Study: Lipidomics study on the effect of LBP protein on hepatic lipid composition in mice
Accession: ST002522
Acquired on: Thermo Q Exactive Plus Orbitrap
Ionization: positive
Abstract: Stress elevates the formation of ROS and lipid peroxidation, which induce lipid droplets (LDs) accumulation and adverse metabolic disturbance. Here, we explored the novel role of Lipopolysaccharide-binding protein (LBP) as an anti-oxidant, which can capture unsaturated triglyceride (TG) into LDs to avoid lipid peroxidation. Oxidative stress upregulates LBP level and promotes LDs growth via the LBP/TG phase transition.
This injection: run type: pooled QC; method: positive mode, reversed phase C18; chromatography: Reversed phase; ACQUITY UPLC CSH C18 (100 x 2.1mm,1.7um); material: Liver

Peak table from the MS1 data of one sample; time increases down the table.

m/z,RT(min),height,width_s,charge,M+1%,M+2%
301.5491,17.59,4.6e6,6,-,-,-
341.3060,17.59,2.8e6,36,-,-,-
206.1957,17.59,1.9e6,5,-,-,-
1741.6142,17.61,3.1e6,7,1,69,-
901.7640,17.61,2.4e6,7,-,-,-
1774.6020,17.61,1.8e6,7,1,118,-
1036.9270,17.61,1.6e6,12,-,-,-
1748.5887,17.62,4.6e6,4,1,119,99
864.8041,17.64,5.0e6,3,1,71,-
1010.9115,17.64,2.6e6,22,1,87,-
897.7767,17.64,2.0e6,6,-,-,-
858.8304,17.64,1.6e6,4,-,-,-
369.3527,17.66,1.2e7,5,1,31,-
972.8982,17.66,7.4e6,6,1,66,-
832.8138,17.66,3.7e6,4,-,-,-
829.7284,17.66,3.1e6,8,1,48,-
806.7998,17.66,3.0e6,4,-,-,-
927.8236,17.66,2.7e6,7,-,-,-
952.8390,17.66,1.7e6,4,1,43,-
942.8873,17.68,3.7e6,11,1,66,-
565.5576,17.70,8.2e6,5,1,51,-
591.5736,17.70,7.0e6,4,1,39,-
1131.0299,17.70,2.6e6,6,1,75,-
847.8147,17.70,1.9e6,4,-,-,-
619.6045,17.70,1.4e6,4,-,-,-
563.5419,17.70,1.2e6,4,-,-,-
883.7747,17.71,8.9e6,6,1,67,-
838.8263,17.71,8.9e6,4,1,61,-
1713.5893,17.71,5.8e6,5,1,93,92
219.7013,17.71,3.1e6,5,-,-,-
1718.5391,17.71,3.0e6,4,1,94,79
593.5883,17.71,2.4e6,6,1,36,-
219.9522,17.71,2.0e6,4,-,-,-
606.5565,17.71,2.0e6,8,-,-,-
219.7081,17.71,1.9e6,5,-,-,-
219.9589,17.71,1.3e6,5,-,-,-
617.5895,17.71,1.1e6,5,-,-,-
601.5223,17.71,8.3e5,47,-,-,-
219.4489,17.71,5.6e5,25,-,-,-
353.2700,17.71,4.6e5,7,-,-,-
213.1976,17.73,1.2e7,5,2,16,-
1687.5748,17.73,1.1e7,4,1,117,73
213.2042,17.73,7.6e6,4,2,18,-
1692.5276,17.73,7.4e6,4,1,103,64
213.4483,17.73,6.9e6,5,-,-,-
213.4549,17.73,4.4e6,4,-,-,-
873.7341,17.73,2.7e6,5,1,42,-
1157.0475,17.73,2.3e6,6,1,86,-
956.8613,17.73,1.3e6,10,1,53,-
939.9062,17.73,1.2e6,9,-,-,-
846.8302,17.73,8.6e5,4,-,-,-
299.2589,17.73,8.6e5,14,-,-,-
219.2039,17.73,6.7e5,18,-,-,-
1012.9308,17.75,3.7e6,9,1,84,-
991.8708,17.75,2.0e6,5,-,-,-
967.8936,17.75,1.1e6,6,-,-,-
339.2905,17.75,1.1e6,167,-,-,-
1032.9922,17.75,1.0e6,4,-,-,-
965.8551,17.76,4.6e6,5,1,63,-
1044.9946,17.76,2.9e6,5,1,46,-
968.9033,17.76,2.1e6,9,1,78,-
1030.9776,17.76,2.0e6,8,-,-,-
240.2211,17.76,1.5e6,4,-,-,-
240.4720,17.76,1.2e6,4,-,-,-
631.5684,17.76,7.4e5,9,-,-,-
235.2066,17.76,5.0e5,165,-,-,-
939.8384,17.78,5.6e6,5,-,-,-
892.8351,17.78,3.7e6,5,1,83,-
1004.9619,17.78,2.4e6,5,-,-,-
909.7869,17.78,2.1e6,7,-,-,-
1769.6517,17.78,1.7e6,10,1,86,-
271.2275,17.78,6.4e5,20,-,-,-
227.2128,17.80,9.1e6,5,2,20,-
227.2200,17.80,6.1e6,5,-,-,-
227.4636,17.80,5.7e6,5,-,-,-
227.4709,17.80,3.9e6,5,-,-,-
929.7925,17.80,1.8e6,5,-,-,-
1767.6355,17.80,1.1e6,10,1,87,-
663.4570,17.82,8.9e5,47,-,-,-
860.8464,17.84,2.9e6,5,1,54,-
834.8309,17.84,2.8e6,4,-,-,-
1776.6210,17.84,1.8e6,7,1,105,-
1000.9324,17.84,1.7e6,8,1,77,-
226.7094,17.84,7.1e5,5,-,-,-
226.7155,17.84,4.6e5,4,-,-,-
220.2053,17.86,8.0e6,5,2,19,-
1743.6387,17.86,8.0e6,4,1,112,68
220.2121,17.86,7.0e6,5,2,18,-
974.9143,17.86,6.8e6,7,1,61,33
1748.5897,17.86,6.4e6,5,1,127,68
948.8981,17.86,6.2e6,7,1,79,-
220.4560,17.86,5.1e6,5,-,-,-
220.4629,17.86,4.1e6,5,-,-,-
835.8330,17.86,2.6e6,4,-,-,-
911.8071,17.86,2.2e6,8,1,76,-
1064.9445,17.86,2.0e6,4,1,52,-
901.7643,17.86,1.9e6,5,-,-,-
902.7686,17.86,1.7e6,3,-,-,-
1159.0621,17.86,1.4e6,9,1,77,-
970.9180,17.86,1.4e6,9,1,72,-
